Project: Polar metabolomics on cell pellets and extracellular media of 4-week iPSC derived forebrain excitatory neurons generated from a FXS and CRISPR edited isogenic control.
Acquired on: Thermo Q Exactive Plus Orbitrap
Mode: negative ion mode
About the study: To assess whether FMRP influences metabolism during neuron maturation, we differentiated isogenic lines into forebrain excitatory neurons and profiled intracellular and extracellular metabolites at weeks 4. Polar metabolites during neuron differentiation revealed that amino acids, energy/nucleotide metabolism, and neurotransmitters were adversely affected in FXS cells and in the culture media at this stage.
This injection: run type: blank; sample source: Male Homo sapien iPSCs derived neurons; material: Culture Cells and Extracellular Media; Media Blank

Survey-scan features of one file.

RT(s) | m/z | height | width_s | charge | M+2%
876 | 256.095 | 1.5e5 | 10 | - | -
876 | 215.105 | 1.5e5 | 6 | - | -
876 | 251.069 | 1.4e5 | 4 | - | -
876 | 236.079 | 1.4e5 | 10 | - | -
876 | 232.120 | 1.3e5 | 4 | - | -
876 | 245.116 | 1.3e5 | 7 | - | -
876 | 268.085 | 1.3e5 | 4 | - | -
876 | 189.089 | 1.3e5 | 10 | - | -
876 | 122.054 | 1.3e5 | 14 | - | -
876 | 241.121 | 1.3e5 | 4 | - | -
876 | 231.052 | 1.3e5 | 4 | - | -
879 | 173.957 | 1.4e5 | 6 | - | -
880 | 205.159 | 1.8e5 | 6 | - | -
881 | 246.063 | 1.4e5 | 7 | - | -
883 | 285.111 | 2.3e5 | 15 | - | -
883 | 245.079 | 2.0e5 | 19 | - | -
883 | 270.100 | 1.6e5 | 16 | - | -
883 | 264.101 | 1.5e5 | 16 | - | -
884 | 174.067 | 1.1e6 | 14 | - | -
884 | 205.073 | 1.1e6 | 14 | - | -
884 | 135.019 | 1.1e6 | 14 | - | -
884 | 176.046 | 1.1e6 | 14 | - | -
884 | 193.073 | 1.1e6 | 14 | - | -
884 | 228.089 | 1.1e6 | 13 | - | -
884 | 151.050 | 1.0e6 | 29 | - | -
884 | 158.035 | 9.9e5 | 10 | - | -
884 | 159.030 | 9.9e5 | 14 | - | -
884 | 89.013 | 9.8e5 | 24 | - | -
884 | 118.004 | 9.5e5 | 13 | - | -
884 | 200.057 | 9.1e5 | 14 | - | -
884 | 190.062 | 9.1e5 | 10 | - | -
884 | 210.078 | 8.7e5 | 16 | - | -
884 | 185.083 | 8.6e5 | 17 | - | -
884 | 203.057 | 8.5e5 | 14 | - | -
884 | 217.073 | 8.1e5 | 14 | - | -
884 | 199.062 | 8.0e5 | 14 | - | -
884 | 169.051 | 7.9e5 | 14 | - | -
884 | 185.046 | 7.9e5 | 14 | - | -
884 | 156.056 | 7.8e5 | 14 | - | -
884 | 172.051 | 7.6e5 | 16 | - | -
884 | 232.084 | 7.6e5 | 10 | - | -
884 | 183.067 | 7.2e5 | 30 | - | -
884 | 213.089 | 7.2e5 | 14 | - | -
884 | 226.073 | 6.7e5 | 13 | - | -
884 | 162.030 | 6.6e5 | 16 | - | -
884 | 241.084 | 6.6e5 | 13 | - | -
884 | 211.073 | 6.4e5 | 16 | - | -
884 | 212.094 | 6.3e5 | 16 | - | -
884 | 191.093 | 6.2e5 | 14 | - | -
884 | 218.068 | 6.1e5 | 14 | - | -
884 | 155.035 | 6.1e5 | 14 | - | -
884 | 242.105 | 6.0e5 | 10 | - | -
884 | 182.056 | 5.9e5 | 7 | - | -
884 | 119.060 | 5.9e5 | 17 | - | -
884 | 158.071 | 5.8e5 | 14 | - | -
884 | 176.082 | 5.7e5 | 29 | - | -
884 | 243.100 | 5.7e5 | 14 | - | -
884 | 230.068 | 5.6e5 | 13 | - | -
884 | 189.041 | 5.5e5 | 14 | - | -
884 | 219.089 | 5.5e5 | 16 | - | -
884 | 230.105 | 5.5e5 | 14 | - | -
884 | 213.078 | 5.4e5 | 16 | - | -
884 | 170.046 | 5.4e5 | 16 | - | -
884 | 144.019 | 5.3e5 | 16 | - | -
884 | 207.088 | 5.0e5 | 14 | - | -
884 | 155.045 | 4.9e5 | 14 | - | -
884 | 240.089 | 4.9e5 | 14 | - | -
884 | 255.100 | 4.9e5 | 15 | - | -
884 | 246.100 | 4.9e5 | 6 | - | -
884 | 115.029 | 4.9e5 | 16 | - | -
884 | 244.084 | 4.8e5 | 14 | - | -
884 | 192.077 | 4.8e5 | 14 | - | -
884 | 117.045 | 4.8e5 | 14 | - | -
884 | 212.057 | 4.8e5 | 14 | - | -
884 | 227.068 | 4.8e5 | 5 | - | -
884 | 194.057 | 4.8e5 | 9 | - | -
884 | 220.084 | 4.7e5 | 13 | - | -
884 | 215.094 | 4.4e5 | 14 | - | -
884 | 108.044 | 4.3e5 | 27 | - | -
884 | 119.035 | 4.1e5 | 10 | - | -
884 | 253.085 | 4.1e5 | 14 | - | -
884 | 237.089 | 4.0e5 | 14 | - | -
884 | 259.095 | 4.0e5 | 5 | - | -
884 | 206.068 | 4.0e5 | 14 | - | -
884 | 258.100 | 3.9e5 | 13 | - | -
884 | 239.105 | 3.8e5 | 14 | - | -
884 | 178.073 | 3.8e5 | 14 | - | -
884 | 141.020 | 3.8e5 | 14 | - | -
884 | 221.068 | 3.8e5 | 10 | - | -
884 | 223.074 | 3.7e5 | 10 | - | -
884 | 235.084 | 3.7e5 | 3 | - | -
884 | 167.045 | 3.7e5 | 14 | - | -
884 | 229.073 | 3.7e5 | 11 | - | -
884 | 215.068 | 3.7e5 | 14 | - | -
884 | 271.095 | 3.6e5 | 13 | - | -
884 | 188.046 | 3.6e5 | 14 | - | -
884 | 174.030 | 3.6e5 | 13 | - | -
884 | 181.072 | 3.6e5 | 14 | - | -
884 | 231.089 | 3.6e5 | 14 | - | -
884 | 215.057 | 3.6e5 | 16 | - | -
884 | 256.084 | 3.5e5 | 13 | - | -
884 | 224.094 | 3.5e5 | 13 | - | -
884 | 257.116 | 3.4e5 | 6 | - | -
884 | 192.041 | 3.4e5 | 14 | - | -
884 | 234.100 | 3.3e5 | 13 | - | -
884 | 192.089 | 3.3e5 | 13 | - | -
884 | 267.100 | 3.3e5 | 14 | - | -
884 | 227.105 | 3.2e5 | 9 | - | -
884 | 206.057 | 3.2e5 | 10 | - | -
884 | 217.084 | 3.1e5 | 13 | - | -
884 | 197.058 | 3.1e5 | 11 | - | -
884 | 242.068 | 3.1e5 | 14 | - | -
884 | 204.052 | 3.0e5 | 14 | - | -
884 | 269.116 | 3.0e5 | 15 | - | -
884 | 216.052 | 3.0e5 | 16 | - | -
884 | 197.083 | 2.9e5 | 16 | - | -
884 | 201.041 | 2.9e5 | 10 | - | -
884 | 198.042 | 2.9e5 | 7 | - | -
884 | 181.051 | 2.9e5 | 16 | - | -
884 | 204.077 | 2.8e5 | 30 | - | -
884 | 248.079 | 2.8e5 | 6 | - | -
884 | 254.105 | 2.8e5 | 8 | - | -
884 | 156.031 | 2.7e5 | 9 | - | -
884 | 251.105 | 2.7e5 | 14 | - | -
884 | 202.062 | 2.6e5 | 14 | - | -
884 | 233.104 | 2.6e5 | 7 | - | -
884 | 282.111 | 2.5e5 | 16 | - | -
884 | 165.030 | 2.5e5 | 9 | - | -
884 | 223.083 | 2.4e5 | 8 | - | -
884 | 268.096 | 2.4e5 | 10 | - | -
884 | 196.072 | 2.4e5 | 7 | - | -
884 | 214.109 | 2.4e5 | 13 | - | -
884 | 262.095 | 2.3e5 | 7 | - | -
884 | 252.089 | 2.3e5 | 6 | - | -
884 | 197.046 | 2.2e5 | 14 | - | -
884 | 208.062 | 2.2e5 | 11 | - | -
884 | 203.068 | 2.2e5 | 7 | - | -
884 | 257.080 | 2.2e5 | 15 | - | -
884 | 151.014 | 2.1e5 | 9 | - | -
884 | 238.073 | 2.1e5 | 15 | - | -
884 | 211.062 | 2.1e5 | 14 | - | -
884 | 222.078 | 2.0e5 | 15 | - | -
884 | 249.090 | 2.0e5 | 13 | - | -
884 | 269.080 | 2.0e5 | 7 | - | -
884 | 265.085 | 1.9e5 | 6 | - | -
884 | 270.111 | 1.9e5 | 13 | - | -
884 | 280.096 | 1.9e5 | 24 | - | -
884 | 245.105 | 1.9e5 | 10 | - | -
884 | 296.127 | 1.8e5 | 13 | - | -
884 | 274.095 | 1.8e5 | 9 | - | -
884 | 247.095 | 1.8e5 | 13 | - | -
884 | 289.106 | 1.8e5 | 6 | - | -
884 | 248.115 | 1.8e5 | 4 | - | -
884 | 260.079 | 1.8e5 | 16 | - | -
884 | 312.122 | 1.7e5 | 17 | - | -
884 | 234.063 | 1.7e5 | 7 | - | -
884 | 235.074 | 1.7e5 | 11 | - | -
884 | 247.084 | 1.7e5 | 9 | - | -
884 | 308.127 | 1.7e5 | 7 | - | -
884 | 153.041 | 1.7e5 | 6 | - | -
884 | 243.064 | 1.6e5 | 6 | - | -
884 | 297.111 | 1.6e5 | 15 | - | -
884 | 286.106 | 1.6e5 | 7 | - | -
884 | 272.116 | 1.6e5 | 14 | - | -
884 | 261.111 | 1.6e5 | 7 | - | -
884 | 222.063 | 1.6e5 | 4 | - | -
884 | 194.093 | 1.5e5 | 6 | - | -
884 | 225.078 | 1.5e5 | 9 | - | -
884 | 232.120 | 1.5e5 | 6 | - | -
884 | 240.100 | 1.5e5 | 13 | - | -
884 | 151.025 | 1.5e5 | 6 | - | -
884 | 287.127 | 1.5e5 | 16 | - | -
884 | 279.100 | 1.5e5 | 16 | - | -
884 | 258.111 | 1.5e5 | 6 | - | -
884 | 250.085 | 1.5e5 | 7 | - | -
884 | 284.091 | 1.5e5 | 4 | - | -
884 | 244.121 | 1.5e5 | 13 | - | -
884 | 299.127 | 1.4e5 | 16 | - | -
884 | 250.095 | 1.4e5 | 7 | - | -
884 | 263.105 | 1.4e5 | 6 | - | -
884 | 226.084 | 1.4e5 | 11 | - | -
884 | 229.109 | 1.4e5 | 6 | - | -
884 | 310.106 | 1.4e5 | 7 | - | -
884 | 253.121 | 1.4e5 | 7 | - | -
884 | 324.122 | 1.4e5 | 7 | - | -
884 | 301.106 | 1.4e5 | 11 | - | -
884 | 299.090 | 1.3e5 | 4 | - | -
884 | 254.069 | 1.3e5 | 6 | - | -
886 | 173.083 | 1.2e6 | 14 | - | -
886 | 135.030 | 1.2e6 | 9 | - | -
886 | 111.055 | 1.2e6 | 30 | - | -
886 | 113.034 | 1.2e6 | 7 | - | -
886 | 188.057 | 1.1e6 | 14 | - | -
886 | 191.057 | 1.1e6 | 14 | - | -
886 | 179.057 | 1.1e6 | 13 | - | -
886 | 74.023 | 1.1e6 | 33 | - | -
886 | 114.019 | 1.1e6 | 9 | - | -
886 | 76.003 | 1.0e6 | 6 | - | -
886 | 108.055 | 9.8e5 | 16 | - | -
886 | 110.024 | 9.1e5 | 17 | - | -
